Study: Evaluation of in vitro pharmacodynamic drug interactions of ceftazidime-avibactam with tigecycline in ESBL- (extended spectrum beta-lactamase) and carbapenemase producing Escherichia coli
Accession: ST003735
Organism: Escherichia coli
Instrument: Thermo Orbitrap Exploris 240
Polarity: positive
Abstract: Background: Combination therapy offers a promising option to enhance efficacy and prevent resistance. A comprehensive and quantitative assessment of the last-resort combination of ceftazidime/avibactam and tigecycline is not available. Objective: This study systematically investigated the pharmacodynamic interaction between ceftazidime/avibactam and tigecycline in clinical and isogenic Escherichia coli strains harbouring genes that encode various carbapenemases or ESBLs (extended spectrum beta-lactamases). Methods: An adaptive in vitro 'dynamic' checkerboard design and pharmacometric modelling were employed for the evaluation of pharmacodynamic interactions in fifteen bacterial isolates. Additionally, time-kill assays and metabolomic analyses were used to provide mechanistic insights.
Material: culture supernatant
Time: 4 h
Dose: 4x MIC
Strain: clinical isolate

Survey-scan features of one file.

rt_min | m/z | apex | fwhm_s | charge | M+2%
1.83 | 175.1075 | 6.8e5 | 9 | - | -
1.83 | 71.0854 | 6.3e5 | 5 | - | -
1.84 | 272.1603 | 3.1e6 | 12 | 1 | -
1.84 | 179.1177 | 1.2e6 | 6 | - | -
1.84 | 192.1018 | 1.2e6 | 8 | - | -
1.84 | 167.1177 | 1.2e6 | 7 | - | -
1.84 | 560.4011 | 9.6e5 | 15 | 1 | -
1.84 | 125.1071 | 6.0e5 | 9 | - | -
1.84 | 429.2341 | 5.9e5 | 21 | - | -
1.84 | 483.2599 | 5.8e5 | 7 | - | -
1.84 | 251.1395 | 5.3e5 | 21 | - | -
1.84 | 218.1021 | 5.3e5 | 8 | - | -
1.86 | 122.0729 | 1.5e6 | 4 | - | -
1.86 | 489.2735 | 1.4e6 | 6 | 1 | -
1.86 | 419.1810 | 8.8e5 | 9 | - | -
1.87 | 137.1071 | 1.9e6 | 7 | - | -
1.87 | 479.2626 | 1.2e6 | 14 | 1 | -
1.87 | 602.2846 | 7.5e5 | 9 | - | -
1.87 | 267.1703 | 6.2e5 | 8 | - | -
1.87 | 541.4065 | 5.6e5 | 5 | - | -
1.89 | 510.3281 | 2.2e6 | 27 | 1 | -
1.89 | 784.5536 | 1.8e6 | 19 | - | -
1.89 | 101.1072 | 1.8e6 | 6 | - | -
1.89 | 149.1072 | 1.6e6 | 7 | - | -
1.89 | 195.0763 | 1.5e6 | 6 | - | -
1.89 | 643.4380 | 1.3e6 | 15 | - | -
1.89 | 171.1491 | 1.3e6 | 42 | - | -
1.89 | 756.5218 | 1.0e6 | 15 | 1 | -
1.89 | 769.5249 | 9.0e5 | 14 | - | -
1.89 | 378.1481 | 8.4e5 | 7 | - | -
1.89 | 352.1321 | 7.2e5 | 8 | - | -
1.89 | 251.1568 | 7.1e5 | 8 | - | -
1.91 | 323.1388 | 1.8e6 | 6 | 1 | -
1.91 | 400.2553 | 9.6e5 | 7 | - | -
1.91 | 212.1029 | 9.2e5 | 5 | - | -
1.91 | 631.4380 | 6.5e5 | 20 | - | -
1.92 | 320.1238 | 5.7e6 | 7 | 1 | -
1.92 | 105.0698 | 5.4e6 | 5 | - | -
1.92 | 122.0963 | 4.1e6 | 5 | - | -
1.92 | 473.2753 | 2.7e6 | 13 | 1 | -
1.92 | 463.2887 | 2.5e6 | 12 | 1 | -
1.92 | 302.1132 | 1.9e6 | 7 | - | -
1.92 | 691.4495 | 8.5e5 | 8 | 1 | -
1.92 | 492.2895 | 8.4e5 | 24 | - | -
1.92 | 503.2163 | 5.6e5 | 17 | - | -
1.92 | 564.3024 | 5.5e5 | 7 | - | -
1.92 | 140.0527 | 5.5e5 | 3 | - | -
1.92 | 615.4066 | 5.0e5 | 21 | - | -
1.94 | 245.1495 | 5.5e6 | 14 | 1 | -
1.94 | 782.5373 | 2.1e6 | 19 | - | -
1.94 | 360.2126 | 1.5e6 | 63 | - | -
1.94 | 423.2599 | 5.9e5 | 21 | - | -
1.95 | 584.3646 | 4.5e6 | 8 | 1 | -
1.95 | 487.3122 | 1.0e6 | 15 | 1 | -
1.95 | 507.2421 | 1.0e6 | 9 | - | -
1.95 | 582.3126 | 8.9e5 | 10 | 1 | -
1.95 | 315.2104 | 8.0e5 | 18 | - | -
1.95 | 175.0865 | 7.4e5 | 7 | - | -
1.95 | 434.2394 | 5.9e5 | 8 | - | -
1.97 | 227.1025 | 3.8e6 | 8 | 1 | 9
1.97 | 471.2445 | 2.7e6 | 32 | 1 | -
1.97 | 590.3295 | 1.1e6 | 12 | 1 | -
1.97 | 378.2384 | 1.0e6 | 9 | 1 | -
1.97 | 251.1414 | 9.7e5 | 16 | - | -
1.97 | 244.2018 | 5.7e5 | 7 | - | -
1.98 | 340.1864 | 3.7e6 | 20 | 1 | -
1.98 | 681.4173 | 8.8e5 | 9 | 1 | -
1.98 | 216.1423 | 8.1e5 | 34 | - | -
2.00 | 201.1596 | 7.0e5 | 8 | - | -
2.01 | 440.1811 | 1.4e6 | 9 | 1 | -
2.01 | 305.1705 | 8.7e5 | 20 | - | -
2.01 | 473.2964 | 7.3e5 | 15 | - | -
2.01 | 587.3837 | 5.2e5 | 9 | - | -
2.03 | 273.1267 | 1.3e6 | 9 | - | -
2.03 | 226.1185 | 7.7e5 | 8 | - | -
2.03 | 339.1661 | 7.2e5 | 20 | - | -
2.03 | 321.1113 | 7.0e5 | 5 | - | -
2.03 | 251.1603 | 6.8e5 | 7 | - | -
2.03 | 390.1768 | 5.2e5 | 6 | - | -
2.05 | 671.4694 | 4.1e6 | 12 | - | -
2.05 | 298.1758 | 9.3e5 | 8 | - | -
2.05 | 200.1837 | 8.5e5 | 10 | - | -
2.05 | 367.2393 | 6.5e5 | 10 | - | -
2.05 | 371.2074 | 6.2e5 | 11 | - | -
2.05 | 76.0392 | 5.6e5 | 104 | - | -
2.05 | 324.2026 | 5.5e5 | 9 | - | -
2.06 | 323.1387 | 1.5e6 | 7 | 1 | -
2.06 | 589.4360 | 1.4e6 | 10 | 1 | -
2.06 | 344.2706 | 1.3e6 | 7 | - | -
2.06 | 97.0759 | 1.0e6 | 5 | - | -
2.06 | 314.1709 | 8.8e5 | 14 | - | -
2.08 | 659.4696 | 4.3e6 | 13 | 1 | 9
2.08 | 719.4691 | 1.3e6 | 8 | 1 | -
2.08 | 606.3865 | 5.6e5 | 17 | - | -
2.08 | 675.4642 | 5.6e5 | 12 | 1 | -
2.09 | 709.4826 | 3.6e6 | 6 | 1 | 8
2.09 | 672.4729 | 1.8e6 | 10 | - | -
2.09 | 725.4561 | 6.9e5 | 7 | 1 | -
2.09 | 76.3895 | 6.3e5 | 6 | - | -
2.09 | 717.4533 | 5.9e5 | 11 | 1 | -
2.09 | 585.4329 | 5.2e5 | 12 | - | -
2.11 | 594.3967 | 6.4e6 | 11 | 1 | 8
2.11 | 366.2360 | 4.2e6 | 10 | - | -
2.11 | 574.4173 | 3.8e6 | 9 | 1 | -
2.11 | 588.4324 | 3.8e6 | 10 | - | -
2.11 | 293.1130 | 3.4e6 | 6 | 1 | -
2.11 | 345.2514 | 2.8e6 | 9 | - | -
2.11 | 382.2100 | 2.7e6 | 9 | 1 | -
2.11 | 86.0948 | 2.2e6 | 13 | - | -
2.11 | 165.1021 | 1.7e6 | 10 | - | -
2.11 | 326.2436 | 8.3e5 | 9 | - | -
2.11 | 86.0642 | 6.6e5 | 6 | - | -
2.12 | 185.1647 | 3.4e6 | 11 | 1 | -
2.12 | 342.2275 | 1.3e6 | 13 | - | -
2.12 | 212.1029 | 1.1e6 | 8 | - | -
2.12 | 247.1111 | 8.2e5 | 13 | - | -
2.12 | 231.1623 | 7.5e5 | 14 | - | -
2.12 | 352.1323 | 5.1e5 | 11 | - | -
2.14 | 346.1430 | 8.7e5 | 17 | - | -
2.15 | 120.0806 | 2.2e6 | 18 | - | -
2.15 | 707.4667 | 1.6e6 | 8 | 1 | -
2.15 | 419.1811 | 1.4e6 | 10 | 1 | -
2.15 | 170.0811 | 9.6e5 | 8 | - | -
2.15 | 269.1859 | 8.4e5 | 6 | - | -
2.17 | 228.4177 | 7.4e5 | 18 | - | -
2.18 | 392.1814 | 3.1e6 | 13 | 1 | -
2.18 | 622.4165 | 1.3e6 | 14 | - | -
2.18 | 183.1491 | 1.2e6 | 13 | - | -
2.18 | 380.1946 | 1.0e6 | 12 | - | -
2.18 | 87.0996 | 5.8e5 | 16 | - | -
2.18 | 302.2073 | 5.6e5 | 32 | - | -
2.18 | 593.3848 | 5.2e5 | 10 | - | -
2.20 | 669.4537 | 3.4e6 | 14 | 1 | -
2.20 | 343.2358 | 2.7e6 | 10 | - | -
2.20 | 364.2205 | 1.7e6 | 13 | - | -
2.20 | 102.1025 | 1.6e6 | 5 | - | -
2.20 | 123.0916 | 9.2e5 | 12 | - | -
2.20 | 279.1337 | 9.2e5 | 18 | - | -
2.20 | 705.4515 | 7.4e5 | 10 | 1 | -
2.20 | 233.1772 | 7.1e5 | 17 | - | -
2.20 | 85.5603 | 6.5e5 | 6 | - | -
2.20 | 677.4219 | 5.1e5 | 6 | - | -
2.22 | 211.1440 | 3.1e6 | 24 | - | -
2.22 | 70.0639 | 2.4e6 | 13 | - | -
2.22 | 277.1218 | 1.8e6 | 10 | - | -
2.22 | 570.3856 | 1.0e6 | 10 | 1 | -
2.22 | 456.2339 | 9.8e5 | 12 | 1 | -
2.22 | 323.1388 | 8.2e5 | 8 | - | -
2.23 | 657.4539 | 3.1e6 | 12 | 1 | -
2.23 | 369.2132 | 9.6e5 | 17 | - | -
2.23 | 290.1578 | 6.0e5 | 7 | - | -
2.23 | 342.2566 | 5.9e5 | 13 | - | -
2.23 | 347.1598 | 5.8e5 | 9 | - | -
2.23 | 188.1280 | 5.5e5 | 8 | - | -
2.25 | 408.2491 | 2.1e6 | 10 | 1 | -
2.25 | 306.1445 | 1.9e6 | 10 | 1 | -
2.25 | 592.3813 | 1.6e6 | 11 | - | -
2.25 | 215.1025 | 1.2e6 | 13 | - | -
2.25 | 219.0797 | 7.9e5 | 9 | - | -
2.25 | 712.4119 | 7.6e5 | 8 | - | -
2.25 | 780.5214 | 6.0e5 | 13 | 1 | -
2.25 | 303.1701 | 5.9e5 | 6 | - | -
2.26 | 120.0807 | 3.2e6 | 10 | 1 | -
2.26 | 231.1626 | 1.0e6 | 12 | - | -
2.26 | 374.2284 | 9.7e5 | 54 | 1 | -
2.26 | 470.2969 | 9.5e5 | 58 | - | -
2.28 | 482.2968 | 1.8e6 | 9 | 1 | -
2.28 | 514.3231 | 1.8e6 | 26 | 1 | -
2.28 | 271.1651 | 1.4e6 | 8 | - | -
2.28 | 601.3437 | 1.3e6 | 19 | 1 | -
2.28 | 649.3434 | 1.1e6 | 8 | - | -
2.28 | 224.0917 | 9.5e5 | 6 | - | -
2.28 | 768.5215 | 9.0e5 | 9 | 1 | -
2.28 | 173.1283 | 6.4e5 | 21 | - | -
2.29 | 410.1709 | 1.3e6 | 7 | 1 | -
2.29 | 289.1393 | 9.7e5 | 6 | - | -
2.29 | 135.0915 | 8.5e5 | 15 | - | -
2.29 | 362.2106 | 5.9e5 | 10 | - | -
2.29 | 327.1912 | 5.9e5 | 18 | - | -
2.29 | 468.2339 | 5.2e5 | 11 | - | -
2.31 | 229.1468 | 6.2e5 | 23 | - | -
2.31 | 539.2854 | 6.1e5 | 14 | - | -
2.32 | 231.1777 | 7.7e5 | 25 | - | -
2.32 | 259.1287 | 6.3e5 | 12 | - | -
2.32 | 546.3857 | 6.2e5 | 25 | 1 | -
2.34 | 300.1552 | 2.0e6 | 11 | 1 | -
2.34 | 377.1453 | 1.4e6 | 6 | - | -
2.34 | 449.2731 | 7.8e5 | 11 | - | -
2.35 | 231.1624 | 9.0e5 | 13 | - | -
2.37 | 505.3017 | 5.6e6 | 13 | 1 | -
2.37 | 139.0501 | 3.4e6 | 7 | - | -
2.39 | 277.1179 | 2.8e6 | 14 | 1 | -
2.39 | 378.2384 | 8.2e5 | 13 | 1 | -
2.39 | 677.4342 | 7.7e5 | 11 | 1 | -
2.39 | 337.2231 | 7.3e5 | 13 | - | -
2.40 | 553.2289 | 8.9e5 | 8 | 1 | -
2.40 | 621.3231 | 7.1e5 | 21 | - | -
2.40 | 303.1912 | 7.0e5 | 11 | - | -
2.40 | 374.1707 | 6.1e5 | 13 | - | -
2.40 | 355.1763 | 5.1e5 | 11 | - | -
